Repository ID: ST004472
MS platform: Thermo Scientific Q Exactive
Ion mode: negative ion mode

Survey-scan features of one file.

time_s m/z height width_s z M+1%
743 358.946 8.4e3 13 - -
743 248.987 7.6e3 16 - -
744 111.025 1.4e4 101 - -
744 118.975 1.3e4 136 - -
744 262.929 1.3e4 78 - -
744 123.020 1.2e4 21 - -
744 213.015 1.1e4 36 - -
744 233.978 1.1e4 13 - -
744 268.924 1.1e4 101 - -
744 88.048 7.9e3 22 - -
746 77.015 4.3e4 19 - -
746 146.909 2.6e4 36 - -
746 313.909 1.9e4 79 - -
746 326.909 1.5e4 92 - -
747 140.963 7.9e4 13 - -
747 122.024 2.9e4 25 - -
747 73.010 9.1e3 46 - -
747 125.035 8.0e3 10 - -
749 194.940 1.1e4 54 - -
749 123.048 1.1e4 42 - -
749 234.158 1.1e4 31 - -
749 276.931 1.0e4 42 - -
749 134.036 8.9e3 18 - -
749 227.015 7.6e3 9 - -
750 136.016 1.4e4 27 - -
750 300.968 1.0e4 12 - -
750 179.010 9.9e3 9 - -
752 305.922 1.2e4 9 - -
752 202.999 8.6e3 13 - -
753 148.970 3.5e4 311 - -
753 103.003 1.2e4 19 - -
755 147.963 2.2e4 310 - -
755 191.107 1.1e4 45 - -
755 347.990 1.0e4 16 - -
755 292.923 9.5e3 19 - -
755 220.179 9.3e3 18 - -
756 141.070 7.8e4 18 - -
756 145.970 6.8e4 107 - -
756 147.022 3.5e4 49 - -
758 248.960 1.4e4 56 - -
758 220.913 1.2e4 55 - -
758 223.919 8.5e3 21 - -
759 248.072 7.2e4 54 - -
759 100.985 4.5e4 149 - -
759 283.931 1.2e4 57 - -
761 185.076 5.0e4 55 - -
761 221.066 1.1e4 31 - -
761 371.951 7.6e3 10 - -
762 140.964 7.4e4 10 - -
762 77.015 5.0e4 13 - -
762 434.948 1.5e4 136 - -
762 359.014 1.0e4 24 - -
762 197.097 8.7e3 18 - -
762 228.205 7.7e3 15 - -
764 173.082 2.3e4 16 - -
764 331.959 1.9e4 95 - -
764 74.032 1.9e4 210 - -
764 123.009 1.7e4 37 - -
764 94.951 1.7e4 15 - -
764 74.988 1.6e4 9 - -
764 178.934 1.3e4 89 - -
764 221.053 1.3e4 57 - -
764 141.030 1.1e4 10 - -
764 245.097 1.1e4 36 - -
764 132.045 9.0e3 19 - -
765 159.009 2.6e4 91 - -
765 210.931 2.1e4 152 - -
765 272.921 1.4e4 100 - -
765 258.921 1.2e4 78 - -
765 325.942 1.1e4 25 - -
765 220.887 9.0e3 25 - -
767 166.998 3.0e4 12 - -
767 340.924 1.5e4 94 - -
767 182.988 1.4e4 92 - -
767 111.045 1.3e4 24 - -
767 289.891 1.1e4 15 - -
767 293.999 1.0e4 34 - -
768 142.996 5.6e4 240 - -
768 157.976 1.8e4 111 - -
768 283.023 1.1e4 80 - -
768 223.002 1.1e4 76 - -
768 117.001 1.0e4 31 - -
770 211.882 6.0e4 146 - -
770 129.030 1.0e4 36 - -
770 237.958 9.2e3 24 - -
771 220.147 1.5e4 202 - -
771 100.040 9.4e3 45 - -
771 148.040 8.8e3 12 - -
773 105.955 1.2e4 22 - -
773 281.248 1.1e4 27 - -
774 220.944 4.7e4 136 - -
774 100.010 1.0e4 58 - -
776 310.935 4.5e4 145 - -
776 126.950 3.3e4 49 - -
777 176.983 4.3e4 18 - -
777 122.024 3.4e4 21 - -
777 147.023 3.2e4 12 - -
777 368.976 2.7e4 148 - -
777 302.947 2.2e4 143 - -
777 151.061 1.3e4 184 - -
777 450.980 1.2e4 18 - -
777 130.095 8.0e3 13 - -
779 352.945 4.1e4 143 - -
779 144.975 3.6e4 126 - -
779 346.928 3.4e4 270 - -
779 276.943 1.2e4 94 - -
780 225.994 2.5e4 161 - -
781 126.860 3.0e4 35 - -
781 295.085 1.0e4 31 - -
783 293.016 1.6e4 16 - -
783 150.056 1.0e4 19 - -
784 78.919 3.8e4 133 - -
784 237.950 3.6e4 122 - -
784 368.919 1.3e4 117 - -
784 265.083 1.1e4 12 - -
784 223.134 9.9e3 65 - -
784 124.040 8.9e3 22 - -
786 370.889 1.5e4 75 - -
786 315.927 1.4e4 31 - -
787 74.988 2.7e4 18 - -
787 338.941 9.1e3 13 - -
789 136.016 1.7e4 15 - -
790 323.021 3.5e4 101 - -
790 115.003 3.0e4 36 - -
790 171.957 2.0e4 121 - -
790 392.938 1.4e4 110 - -
790 112.004 1.2e4 62 - -
790 492.990 1.1e4 25 - -
790 92.025 1.0e4 24 - -
790 117.001 8.0e3 18 - -
792 286.973 9.6e4 149 - -
792 75.029 3.0e4 34 - -
792 116.969 2.5e4 46 - -
792 217.104 2.1e4 25 - -
792 201.116 1.9e4 13 - -
792 194.992 1.6e4 44 - -
792 261.028 1.6e4 158 - -
792 398.123 1.2e4 41 - -
793 345.015 4.5e4 134 - -
793 136.016 1.7e4 6 - -
793 161.009 1.4e4 6 - -
795 126.859 3.6e4 57 - -
795 125.035 1.3e4 18 - -
796 102.056 2.2e4 52 - -
796 386.921 1.8e4 140 - -
796 143.035 9.0e3 10 - -
798 141.055 1.5e4 87 - -
798 164.071 1.4e4 69 - -
798 137.986 1.1e4 22 - -
799 80.917 4.7e4 130 - -
799 122.024 3.6e4 16 - -
799 217.105 2.6e4 52 - -
799 344.958 1.4e4 120 - -
799 102.038 1.3e4 51 - -
799 312.823 1.2e4 40 - -
801 201.116 2.2e4 25 - -
801 316.978 1.9e4 76 - -
801 628.985 1.3e4 26 - -
801 83.049 1.1e4 71 - -
802 263.012 7.6e4 76 - -
802 404.970 3.9e4 64 - -
802 421.001 3.5e4 60 - -
802 486.973 2.3e4 60 - -
802 405.024 2.1e4 73 - -
802 250.981 2.0e4 129 - -
802 300.009 2.0e4 58 - -
802 398.981 1.4e4 26 - -
802 153.030 1.4e4 7 - -
802 100.010 1.3e4 25 - -
802 448.036 1.1e4 34 - -
802 172.929 8.6e3 9 - -
803 140.963 7.8e4 10 - -
803 220.996 5.7e4 63 - -
803 219.007 2.9e4 58 - -
803 444.963 1.9e4 82 - -
803 238.994 1.9e4 61 - -
803 368.006 1.3e4 100 - -
803 154.026 1.3e4 29 - -
803 202.987 1.3e4 26 - -
803 235.979 1.2e4 12 - -
803 425.040 1.2e4 16 - -
803 264.946 1.1e4 19 - -
805 127.897 7.9e4 64 - -
805 175.995 3.2e4 70 - -
805 284.029 2.5e4 61 - -
805 235.973 2.1e4 69 - -
805 342.917 1.8e4 55 - -
805 391.908 1.7e4 67 - -
805 174.929 1.2e4 13 - -
805 242.872 9.2e3 15 - -
806 285.026 3.6e4 67 - -
806 141.030 2.0e4 46 - -
806 157.035 1.8e4 64 - -
806 301.980 1.8e4 55 - -
806 428.931 1.6e4 100 - -
806 338.941 1.0e4 7 - -
806 354.972 9.9e3 17 - -
808 203.029 4.6e4 66 - -
808 192.958 1.7e4 58 - -
808 181.054 1.6e4 96 - -
808 111.045 1.2e4 26 - -
808 209.009 1.1e4 31 - -
808 127.015 1.1e4 31 - -
809 165.019 6.6e4 47 - -
809 217.835 5.6e4 66 - -
809 171.066 4.4e4 67 - -
809 390.797 2.5e4 66 - -
809 182.009 1.4e4 12 - -
809 166.998 1.2e4 9 - -
809 360.989 1.1e4 17 - -
809 189.076 1.1e4 10 - -
811 338.998 8.2e4 73 - -
811 359.014 4.1e4 61 - -
811 362.960 3.9e4 91 - -
811 262.955 3.8e4 146 - -
811 441.017 2.8e4 58 - -
811 523.020 2.2e4 58 - -
811 343.037 1.6e4 51 - -
811 257.999 1.4e4 45 - -
811 388.993 1.3e4 51 - -
811 414.984 1.2e4 19 - -
811 278.986 1.1e4 17 - -
811 326.909 1.1e4 16 - -
812 447.034 6.4e4 64 - -
812 90.019 3.3e4 122 - -
812 75.029 3.2e4 19 - -
812 120.987 2.8e4 145 - -
812 200.934 2.4e4 69 - -
812 374.992 2.3e4 42 - -
812 456.995 1.8e4 58 - -
812 470.995 1.5e4 70 - -
812 236.870 1.4e4 12 - -
812 295.920 1.3e4 41 - -
812 538.997 1.3e4 22 - -
812 346.982 1.1e4 35 - -
812 102.019 1.0e4 16 - -
814 187.061 1.7e4 85 - -
814 145.014 1.3e4 7 - -
814 526.965 1.1e4 17 - -
815 160.025 1.7e4 7 - -
815 248.986 1.6e4 83 - -
815 235.979 1.4e4 13 - -
815 113.035 1.1e4 13 - -
817 94.972 5.9e4 95 - -
817 129.019 2.3e4 58 - -
817 159.085 2.2e4 93 - -
817 141.030 2.0e4 9 - -
817 136.051 1.5e4 220 - -
817 123.048 1.2e4 42 - -
818 305.023 8.0e4 66 - -
818 279.000 2.7e4 42 - -
818 529.037 2.3e4 57 - -
818 469.028 2.1e4 60 - -
818 131.082 1.8e4 14 - -
818 492.990 1.3e4 26 - -
818 111.009 1.3e4 33 - -
819 141.070 9.4e4 15 - -
819 387.026 5.0e4 69 - -
819 410.987 2.6e4 146 - -
819 545.014 2.3e4 61 - -
819 269.212 1.3e4 214 - -
821 314.945 3.7e4 58 - -
821 116.921 2.5e4 7 - -
821 328.879 1.8e4 39 - -
821 568.975 1.7e4 60 - -
821 111.045 1.6e4 30 - -
821 145.040 1.4e4 12 - -
822 159.009 1.0e4 10 - -
824 141.070 9.5e4 16 - -
824 194.992 7.3e4 16 - -
824 117.075 1.2e4 16 - -
825 140.963 9.7e4 20 - -
825 122.024 3.4e4 20 - -
827 156.998 6.4e4 196 - -
827 116.921 3.1e4 6 - -
827 83.001 1.2e4 51 - -
827 163.076 1.2e4 29 - -
828 328.984 6.6e4 146 - -
828 463.012 5.6e4 60 - -
828 158.009 3.9e4 19 - -
828 74.024 3.9e4 36 - -
828 552.998 1.9e4 60 - -
828 224.023 1.7e4 69 - -
828 103.022 1.7e4 260 - -
828 388.992 1.4e4 16 - -
828 236.836 1.3e4 12 - -
830 74.988 3.9e4 57 - -
830 215.010 2.6e4 89 - -
830 366.032 1.6e4 58 - -
830 182.012 1.5e4 22 - -
830 113.061 1.4e4 12 - -
830 392.938 1.2e4 12 - -
831 194.818 7.8e4 17 - -
831 188.905 7.4e4 227 - -
831 279.000 2.5e4 23 - -
831 136.899 1.6e4 9 - -
831 117.888 1.5e4 13 - -
831 330.990 1.3e4 13 - -
831 195.818 1.3e4 12 - -
831 628.984 1.0e4 13 - -
833 120.987 2.5e4 32 - -
833 367.029 1.7e4 61 - -
833 213.149 1.6e4 110 - -
833 200.119 1.4e4 10 - -
833 93.009 1.3e4 15 - -
833 222.937 1.2e4 10 - -
833 130.929 1.2e4 12 - -
834 174.954 5.0e4 86 - -
834 122.024 3.1e4 12 - -
834 121.004 1.4e4 10 - -
834 220.147 1.4e4 12 - -
834 214.985 1.3e4 25 - -
834 200.054 1.3e4 15 - -
835 141.070 9.2e4 13 - -
835 75.029 3.9e4 77 - -
835 201.116 2.0e4 46 - -
835 123.048 1.5e4 7 - -
835 142.944 1.4e4 16 - -
837 105.038 5.0e4 466 - -
837 121.072 2.8e4 81 - -
837 225.004 2.4e4 23 - -
837 427.018 1.5e4 89 - -
838 198.991 2.0e4 98 - -
838 264.925 1.4e4 10 - -
838 139.015 1.2e4 15 - -
838 155.107 1.1e4 9 - -
840 159.893 2.8e4 7 - -
840 147.030 2.2e4 28 - -
840 222.914 2.0e4 35 - -
840 146.046 1.6e4 14 - -
840 262.907 1.5e4 9 - -
840 174.962 1.3e4 14 - -
841 200.945 9.5e4 16 - -
841 140.964 8.7e4 22 - -
841 201.906 6.6e4 28 - -
841 118.942 4.9e4 17 - -
841 282.948 4.5e4 16 - -
841 74.988 3.7e4 64 - -
841 141.055 1.4e4 35 - -
841 96.929 1.2e4 10 - -
843 116.921 4.2e4 16 - -
843 238.891 2.8e4 12 - -
843 144.045 1.7e4 14 - -
843 254.949 1.3e4 10 - -
844 88.988 9.6e4 55 - -
844 178.963 4.4e4 14 - -
844 122.024 3.6e4 14 - -
844 260.953 1.9e4 14 - -
844 178.950 1.6e4 9 - -
844 181.937 1.6e4 9 - -
844 194.939 1.2e4 15 - -
846 98.956 4.6e4 16 - -
847 141.071 6.1e4 9 - -
847 318.848 5.4e4 20 - -
847 140.964 5.3e4 23 - -
847 314.848 2.2e4 23 - -
847 221.066 2.0e4 57 - -
847 203.904 2.0e4 19 - -
847 317.848 1.9e4 30 - -
847 99.046 1.9e4 79 - -
847 112.004 1.3e4 13 - -
848 316.847 4.7e4 17 - -
848 202.903 3.6e4 19 - -
848 133.014 3.2e4 58 - -
848 206.906 2.7e4 25 - -
848 320.850 2.3e4 22 - -
848 241.870 2.1e4 10 - -
848 145.087 1.9e4 121 - -
850 116.921 6.7e4 7 - -
850 204.903 5.6e4 19 - -
850 74.024 3.7e4 9 - -
850 312.849 3.1e4 20 - -
850 196.885 2.5e4 13 - -
850 312.935 2.4e4 27 - -
850 338.795 2.3e4 16 - -
850 296.899 2.3e4 42 - -
851 134.944 5.0e4 22 - -
851 162.913 4.4e4 19 - -
851 227.830 4.0e4 17 - -
851 101.924 3.3e4 19 - -
851 156.944 3.2e4 67 - -
851 156.921 3.0e4 35 - -
851 176.891 2.5e4 30 - -
851 181.053 1.9e4 82 - -
851 99.957 1.7e4 19 - -
853 220.913 9.1e4 25 - -
853 156.997 8.8e4 25 - -
853 256.846 5.2e4 17 - -
853 113.926 4.3e4 26 - -
853 198.905 3.7e4 20 - -
853 315.848 3.5e4 22 - -
853 337.796 3.2e4 13 - -
853 199.134 2.6e4 80 - -
853 393.101 2.6e4 26 - -
853 144.915 2.4e4 38 - -
853 159.919 2.4e4 14 - -
853 334.797 2.0e4 13 - -
853 178.844 1.9e4 17 - -
853 279.883 1.9e4 27 - -
853 235.871 1.8e4 12 - -
